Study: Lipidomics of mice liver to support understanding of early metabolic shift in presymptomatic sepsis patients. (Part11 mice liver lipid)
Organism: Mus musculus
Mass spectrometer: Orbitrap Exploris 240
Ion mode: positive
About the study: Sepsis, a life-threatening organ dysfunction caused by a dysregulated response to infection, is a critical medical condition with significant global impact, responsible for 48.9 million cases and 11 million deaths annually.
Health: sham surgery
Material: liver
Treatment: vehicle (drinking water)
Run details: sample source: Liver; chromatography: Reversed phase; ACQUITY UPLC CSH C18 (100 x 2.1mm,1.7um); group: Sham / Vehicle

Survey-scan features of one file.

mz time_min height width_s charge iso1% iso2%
575.504 8.16 2.2e5 7 - - -
338.342 8.16 1.6e5 5 - - -
656.563 8.16 1.6e5 7 - - -
830.566 8.17 1.5e6 12 1 47 -
748.575 8.17 5.7e5 9 - - -
859.184 8.17 5.5e5 9 1 48 -
1432.038 8.17 4.4e5 7 1 91 37
822.460 8.17 4.1e5 10 - - -
876.157 8.17 2.8e5 7 - - -
745.154 8.17 2.5e5 5 - - -
751.599 8.17 1.7e5 6 - - -
890.441 8.17 1.7e5 4 - - -
873.161 8.18 6.2e5 9 - - -
800.473 8.18 4.6e5 9 1 56 -
413.801 8.18 2.4e5 12 2 72 -
331.248 8.18 2.0e5 13 - - -
857.673 8.18 1.9e5 9 - - -
858.510 8.18 1.4e5 11 - - -
705.522 8.18 1.4e5 8 - - -
754.474 8.19 5.3e5 7 1 42 -
789.610 8.19 3.8e5 9 1 56 -
826.596 8.19 3.8e5 7 - - -
864.527 8.19 3.2e5 13 - - -
770.030 8.19 2.7e5 5 - - -
847.544 8.19 2.0e5 11 - - -
1166.136 8.19 1.8e5 8 1 94 -
1164.139 8.19 1.8e5 7 - - -
792.551 8.20 1.0e6 8 1 60 21
730.542 8.20 7.4e5 7 1 60 -
751.470 8.20 5.4e5 8 1 48 -
940.544 8.20 4.4e5 9 1 79 61
258.098 8.20 2.2e5 54 - - -
893.544 8.20 1.7e5 7 - - -
868.538 8.21 6.6e5 11 1 56 -
735.498 8.21 5.5e5 8 1 51 -
760.487 8.21 4.8e5 8 - - -
891.545 8.21 3.8e5 8 - - -
807.067 8.21 3.1e5 6 - - -
788.557 8.21 2.7e5 6 1 66 -
803.556 8.21 2.6e5 3 - - -
823.598 8.21 1.9e5 8 - - -
884.429 8.21 1.7e5 7 - - -
721.549 8.21 1.5e5 5 - - -
874.557 8.22 5.4e5 9 1 52 -
968.541 8.22 4.2e5 9 1 38 -
411.770 8.22 3.0e5 11 2 45 -
795.573 8.22 2.5e5 7 - - -
827.600 8.22 2.3e5 7 - - -
936.525 8.23 3.3e5 8 1 44 -
791.540 8.23 2.9e5 7 - - -
842.639 8.23 2.4e5 10 - - -
743.197 8.23 1.9e5 8 - - -
496.421 8.23 1.9e5 11 - - -
776.233 8.25 8.7e5 9 1 69 -
904.536 8.25 1.7e5 6 - - -
806.264 8.26 2.7e5 11 1 47 -
771.512 8.26 1.6e5 6 - - -
344.228 8.26 1.5e5 48 - - -
818.277 8.27 1.9e5 11 1 59 68
704.517 8.27 1.5e5 5 - - -
910.218 8.28 2.6e5 9 - - -
770.571 8.28 2.2e5 6 - - -
547.490 8.28 1.8e5 9 - - -
524.504 8.29 6.7e5 9 - - -
804.264 8.29 4.2e5 9 1 65 -
741.194 8.29 2.8e5 9 - - -
245.100 8.29 1.5e5 51 - - -
770.508 8.30 2.3e5 7 - - -
506.493 8.31 5.2e5 9 1 37 -
918.607 8.31 4.1e5 9 1 53 19
911.217 8.31 2.6e5 8 1 82 53
546.486 8.32 5.3e5 9 - - -
525.507 8.32 2.6e5 9 - - -
700.234 8.33 5.8e5 8 1 63 41
597.593 8.35 2.3e5 9 - - -
860.616 8.36 1.6e5 12 - - -
656.525 8.40 4.6e5 7 1 54 -
792.591 8.40 4.3e5 14 1 54 -
814.560 8.40 3.1e5 8 1 41 -
677.455 8.41 5.9e5 8 1 49 18
611.465 8.42 1.1e6 7 1 48 -
627.439 8.42 1.0e6 7 1 40 15
606.510 8.42 7.3e5 7 1 45 9
818.565 8.42 6.6e5 8 - - -
661.480 8.42 6.3e5 8 1 46 15
540.448 8.42 1.5e5 26 1 37 -
634.541 8.43 4.8e5 7 1 41 11
684.557 8.43 3.9e5 6 1 48 14
793.554 8.43 3.8e5 9 - - -
648.558 8.43 2.0e5 7 1 35 -
1484.070 8.43 1.6e5 7 1 108 -
764.520 8.45 1.7e6 11 1 49 -
826.490 8.45 4.3e5 10 1 54 13
848.472 8.45 3.9e5 10 1 45 -
794.563 8.45 3.8e5 9 1 43 -
426.809 8.45 1.8e5 9 2 57 -
800.521 8.45 1.4e5 10 - - -
832.582 8.46 8.2e5 9 1 53 -
786.503 8.46 4.7e5 10 1 47 -
819.569 8.46 3.5e5 7 - - -
638.270 8.46 2.9e5 8 1 61 -
780.489 8.46 2.9e5 9 1 54 -
848.556 8.46 1.4e5 6 1 64 -
815.630 8.47 2.6e5 7 1 52 -
910.443 8.47 1.7e5 9 1 49 -
916.458 8.47 1.6e5 10 1 54 -
774.544 8.48 6.5e5 11 - - -
283.206 8.48 5.7e5 13 1 25 -
612.535 8.52 5.1e5 8 1 46 11
775.547 8.52 2.9e5 13 1 35 -
584.504 8.52 2.9e5 7 - - -
822.601 8.53 6.7e5 14 - - -
596.169 8.53 1.9e5 8 - - -
823.604 8.57 3.6e5 13 1 34 -
220.935 8.59 1.5e5 46 - - -
779.616 8.60 1.4e5 8 1 45 -
954.154 8.65 3.5e5 10 1 89 88
982.185 8.65 2.1e5 10 1 88 84
750.544 8.66 1.9e5 11 1 55 -
742.574 8.66 1.8e5 12 1 49 -
1010.216 8.66 1.8e5 8 1 89 79
788.520 8.67 2.6e5 14 1 48 -
702.236 8.67 2.1e5 14 1 41 -
701.235 8.68 2.8e5 14 - - -
700.235 8.72 4.3e5 15 - - -
754.539 8.73 3.2e5 10 1 51 -
288.922 8.76 2.9e5 44 - - -
214.918 8.76 2.5e5 83 - - -
794.566 8.77 3.4e5 11 1 48 -
711.566 8.77 2.0e5 8 - - -
768.549 8.79 5.6e5 15 - - -
906.606 8.84 2.0e5 9 1 45 21
350.893 8.86 2.5e5 45 - - -
706.541 8.89 3.3e5 9 1 53 14
727.471 8.91 2.3e5 9 1 59 20
674.572 8.91 2.2e5 7 1 50 -
712.499 8.91 1.7e5 7 - - -
632.525 8.92 1.4e6 8 1 45 13
637.481 8.92 1.1e6 7 1 45 11
653.454 8.92 1.0e6 7 1 45 13
660.556 8.92 5.1e5 8 1 53 17
1161.233 8.92 2.1e5 10 - - -
747.512 8.92 1.9e5 7 - - -
581.455 8.92 1.9e5 11 1 46 -
1160.233 8.92 1.7e5 9 - - -
1132.202 8.92 1.6e5 5 1 92 106
1105.171 8.93 5.8e5 11 1 96 67
661.481 8.93 2.4e5 5 1 35 -
1104.170 8.94 5.1e5 11 - - -
711.496 8.94 2.9e5 8 - - -
746.509 8.95 4.9e5 7 - - -
677.455 8.95 1.7e5 7 - - -
832.582 8.96 5.5e5 10 - - -
760.462 8.96 1.7e5 9 - - -
628.194 8.97 1.8e5 5 - - -
387.215 8.97 1.6e5 4 - - -
762.475 8.97 1.5e5 8 - - -
436.777 8.98 8.0e5 10 1 23 -
854.577 8.98 4.7e5 8 - - -
954.550 8.98 4.6e5 9 1 72 -
893.657 8.98 4.0e5 11 - - -
239.149 8.98 1.8e5 51 - - -
902.575 8.98 1.7e5 14 - - -
727.537 8.98 1.5e5 6 - - -
918.554 8.99 1.5e6 10 - - -
1018.557 8.99 7.5e5 10 1 56 -
986.540 8.99 7.1e5 10 1 56 -
920.560 8.99 4.1e5 10 - - -
907.689 8.99 4.0e5 8 - - -
942.563 8.99 3.5e5 8 - - -
1270.370 8.99 2.2e5 6 2 186 -
917.547 8.99 2.2e5 3 - - -
660.488 8.99 2.0e5 6 - - -
424.364 8.99 1.9e5 10 - - -
396.332 8.99 1.7e5 8 - - -
857.083 9.00 1.1e6 7 - - -
1296.877 9.00 7.4e5 5 2 87 -
846.594 9.00 5.2e5 6 - - -
820.622 9.00 3.7e5 10 1 71 -
1044.202 9.00 3.7e5 12 - - -
889.577 9.00 3.5e5 9 - - -
927.254 9.00 3.5e5 9 - - -
833.587 9.00 3.3e5 10 - - -
208.904 9.00 3.2e5 9 - - -
878.640 9.00 2.8e5 9 - - -
903.574 9.00 2.7e5 10 - - -
227.449 9.00 2.1e5 10 - - -
982.309 9.00 2.0e5 5 - - -
924.571 9.02 1.2e6 9 1 61 18
990.563 9.02 1.2e6 8 1 49 28
892.653 9.02 6.2e5 8 - - -
845.590 9.02 5.7e5 7 2 131 -
993.568 9.02 4.1e5 9 - - -
1262.385 9.02 3.9e5 4 2 134 -
928.252 9.02 3.8e5 9 - - -
501.756 9.02 3.4e5 9 2 57 -
976.525 9.02 3.1e5 8 1 47 -
208.647 9.02 2.8e5 9 - - -
1273.382 9.02 2.6e5 4 2 111 -
438.379 9.02 2.5e5 86 - - -
853.574 9.03 1.0e6 6 2 94 -
437.279 9.03 6.2e5 3 - - -
208.653 9.03 5.5e5 9 - - -
1271.877 9.03 3.7e5 5 - - -
1305.371 9.03 3.1e5 6 - - -
1048.509 9.03 2.7e5 11 - - -
940.543 9.03 2.6e5 8 - - -
955.285 9.03 2.4e5 7 - - -
1006.538 9.03 2.4e5 7 - - -
570.457 9.03 2.4e5 30 - - -
919.056 9.03 1.9e5 5 - - -
716.437 9.03 1.8e5 7 - - -
440.358 9.03 1.8e5 37 - - -
919.558 9.04 9.1e5 10 - - -
203.086 9.04 8.2e5 8 - - -
859.590 9.04 7.2e5 8 - - -
914.540 9.04 5.8e5 9 1 66 80
887.569 9.04 5.1e5 8 2 98 -
908.524 9.04 4.1e5 7 - - -
1047.202 9.04 3.1e5 12 - - -
1068.540 9.04 3.0e5 10 1 61 -
921.562 9.04 2.8e5 12 2 92 -
894.661 9.04 2.8e5 5 - - -
283.175 9.04 2.3e5 10 - - -
614.484 9.04 2.1e5 23 - - -
714.250 9.04 1.9e5 12 - - -
602.447 9.04 1.7e5 7 - - -
225.132 9.04 1.6e5 76 - - -
941.558 9.05 5.5e5 9 - - -
1054.527 9.05 3.9e5 10 - - -
891.211 9.05 3.6e5 8 1 77 64
858.087 9.05 3.2e5 5 - - -
426.343 9.05 1.7e5 18 - - -
770.560 9.06 2.7e5 11 - - -
890.081 9.06 2.3e5 5 - - -
354.285 9.06 1.8e5 8 - - -
731.542 9.06 1.6e5 5 - - -
929.249 9.06 1.6e5 6 - - -
470.369 9.06 1.5e5 9 - - -
750.543 9.07 1.6e6 14 1 57 -
772.527 9.07 7.9e5 8 - - -
792.554 9.07 7.2e5 9 1 40 -
882.599 9.07 3.3e5 8 1 49 -
893.543 9.07 1.8e5 9 - - -
970.514 9.07 1.8e5 3 - - -
776.520 9.08 3.9e5 7 1 44 -
803.556 9.08 1.7e5 6 2 99 -
227.175 9.08 1.5e5 20 - - -
736.619 9.08 1.5e5 3 - - -
768.553 9.09 1.5e6 11 1 58 -
824.539 9.09 2.2e5 8 1 69 -
764.523 9.09 1.5e5 7 - - -
848.515 9.09 1.5e5 19 - - -
862.622 9.10 9.4e5 10 - - -
1045.204 9.10 3.6e5 11 1 88 -
773.528 9.10 3.0e5 8 - - -
796.580 9.10 2.7e5 6 1 55 -
790.536 9.10 2.3e5 9 - - -
677.455 9.10 1.9e5 5 - - -
405.786 9.10 1.5e5 5 - - -
387.214 9.10 1.5e5 4 - - -
660.489 9.10 1.5e5 5 - - -
730.537 9.11 1.9e5 12 - - -
656.526 9.12 2.9e5 9 - - -
738.581 9.12 2.2e5 9 - - -
720.536 9.12 1.6e5 5 - - -
521.328 9.12 1.5e5 12 - - -
818.523 9.14 3.3e5 10 1 38 -
863.625 9.14 2.5e5 12 - - -
684.557 9.14 1.6e5 5 - - -
886.510 9.14 1.5e5 9 1 74 -
770.606 9.15 3.2e5 15 - - -
840.574 9.15 2.9e5 8 - - -
661.482 9.15 2.6e5 7 - - -
519.460 9.17 2.1e5 9 - - -
632.525 9.18 9.0e5 9 1 48 12
546.488 9.18 5.0e5 9 1 37 -
660.556 9.18 3.8e5 11 1 52 -
532.473 9.18 2.4e5 7 1 32 -
490.426 9.19 5.1e5 9 1 41 -
473.399 9.19 3.0e5 9 1 33 -
771.608 9.19 1.7e5 13 - - -
674.572 9.19 1.6e5 9 - - -
637.480 9.20 7.8e5 9 1 45 12
653.454 9.20 5.9e5 9 1 42 15
518.457 9.20 5.4e5 9 - - -
594.243 9.22 1.7e5 9 1 49 -
350.892 9.23 2.4e5 34 - - -
581.455 9.26 1.8e5 11 1 49 -
1195.822 9.27 3.3e5 9 1 37 -
1222.848 9.29 1.6e5 9 1 76 -
1194.817 9.30 3.7e5 9 - - -
1215.748 9.30 3.5e5 10 1 87 49
776.560 9.32 1.9e5 10 1 61 -
282.905 9.33 3.3e5 21 - - -
832.582 9.35 2.5e5 13 1 68 -
792.554 9.36 6.4e5 11 1 50 -
726.540 9.36 2.1e5 8 - - -
975.499 9.36 1.6e5 5 - - -
864.526 9.37 1.6e5 3 - - -
700.527 9.38 4.4e5 10 1 55 -
512.416 9.38 2.5e5 46 - - -
258.098 9.38 2.4e5 34 - - -
835.222 9.38 2.0e5 9 - - -
558.422 9.38 1.6e5 17 - - -
712.579 9.39 3.1e5 13 - - -
239.149 9.39 2.0e5 13 - - -
732.545 9.39 1.8e5 3 - - -
344.228 9.39 1.8e5 15 - - -
784.074 9.39 1.5e5 13 - - -
245.100 9.39 1.5e5 20 - - -
724.587 9.40 8.2e5 10 - - -
689.500 9.40 6.2e5 11 - - -
836.219 9.40 2.9e5 3 - - -
1104.171 9.40 2.5e5 11 - - -
757.622 9.40 2.4e5 8 - - -
1447.073 9.41 6.3e5 7 - - -
828.555 9.41 2.9e5 11 - - -
851.022 9.41 2.0e5 7 - - -
616.464 9.41 1.9e5 7 - - -
709.553 9.41 1.7e5 6 - - -
783.067 9.42 1.3e6 8 - - -
944.540 9.42 6.3e5 11 - - -
867.542 9.42 5.2e5 10 - - -
742.541 9.42 3.3e5 11 - - -
760.237 9.42 2.8e5 9 - - -
834.220 9.42 2.7e5 9 - - -
919.555 9.42 2.5e5 11 - - -
816.063 9.42 2.4e5 4 - - -
1106.171 9.42 2.3e5 9 - - -
227.450 9.42 2.1e5 12 - - -
843.528 9.42 2.0e5 9 - - -
783.535 9.42 1.6e5 6 - - -
771.576 9.43 8.0e5 7 2 107 -
840.527 9.43 5.7e5 9 1 58 69
813.551 9.43 5.6e5 9 1 53 -
725.592 9.43 4.5e5 10 - - -
848.047 9.43 3.5e5 9 - - -
1151.363 9.43 2.8e5 7 - - -
861.523 9.43 2.7e5 12 - - -
1162.859 9.43 2.7e5 6 - - -
974.498 9.43 2.7e5 14 - - -
876.557 9.43 1.8e5 9 - - -
232.928 9.43 1.8e5 86 - - -
916.548 9.44 9.0e5 10 1 60 48
912.527 9.44 8.6e5 13 1 49 24
1448.078 9.44 7.1e5 7 1 56 -
1185.352 9.44 4.5e5 7 2 142 -
833.673 9.44 4.5e5 8 1 52 -
1159.848 9.44 4.4e5 4 2 72 -
400.272 9.44 4.0e5 7 - - -
835.518 9.44 2.4e5 10 - - -
804.488 9.44 2.0e5 15 - - -
1193.343 9.44 1.8e5 3 2 115 -
690.500 9.44 1.5e5 14 - - -
844.537 9.46 1.5e6 14 1 53 19
850.556 9.46 1.4e6 11 1 50 13
779.559 9.46 1.0e6 9 2 99 -
730.539 9.46 8.8e5 9 - - -
880.533 9.46 4.8e5 13 1 76 -
994.526 9.46 4.1e5 7 - - -
945.545 9.46 3.7e5 10 - - -
815.561 9.46 3.4e5 7 - - -
464.748 9.46 2.9e5 11 2 58 -
804.621 9.46 2.7e5 9 - - -
932.519 9.46 2.5e5 11 - - -
682.181 9.46 2.3e5 5 - - -
704.515 9.46 2.2e5 11 - - -
958.594 9.46 2.0e5 8 - - -
572.437 9.46 2.0e5 22 - - -
818.640 9.47 7.0e5 9 1 49 -
820.585 9.47 4.4e5 14 - - -
1151.863 9.47 4.3e5 6 2 98 -
814.053 9.47 3.9e5 10 1 46 -
203.081 9.47 3.8e5 9 - - -
849.311 9.47 3.3e5 8 - - -
847.546 9.47 3.3e5 11 - - -
1162.355 9.47 3.1e5 5 1 75 -
891.210 9.47 2.8e5 7 1 77 -
866.526 9.47 2.7e5 7 - - -
432.280 9.47 1.9e5 26 - - -
741.194 9.47 1.9e5 5 - - -
823.607 9.47 1.8e5 7 - - -
987.544 9.47 1.7e5 5 - - -
399.770 9.48 6.5e5 12 - - -
834.511 9.48 3.9e5 13 - - -
829.559 9.48 3.2e5 8 - - -
980.515 9.48 2.9e5 13 - - -
830.562 9.48 2.8e5 10 - - -
860.326 9.48 2.7e5 7 - - -
1105.170 9.48 2.6e5 10 - - -
716.524 9.48 2.5e5 6 - - -
868.546 9.48 2.5e5 13 - - -
876.341 9.48 2.2e5 9 - - -
773.077 9.48 2.1e5 7 - - -
896.499 9.49 2.7e5 12 - - -
778.576 9.49 1.8e5 7 - - -
846.310 9.50 8.9e5 9 1 77 71
927.248 9.50 6.4e5 11 1 83 50
731.542 9.50 5.2e5 10 - - -
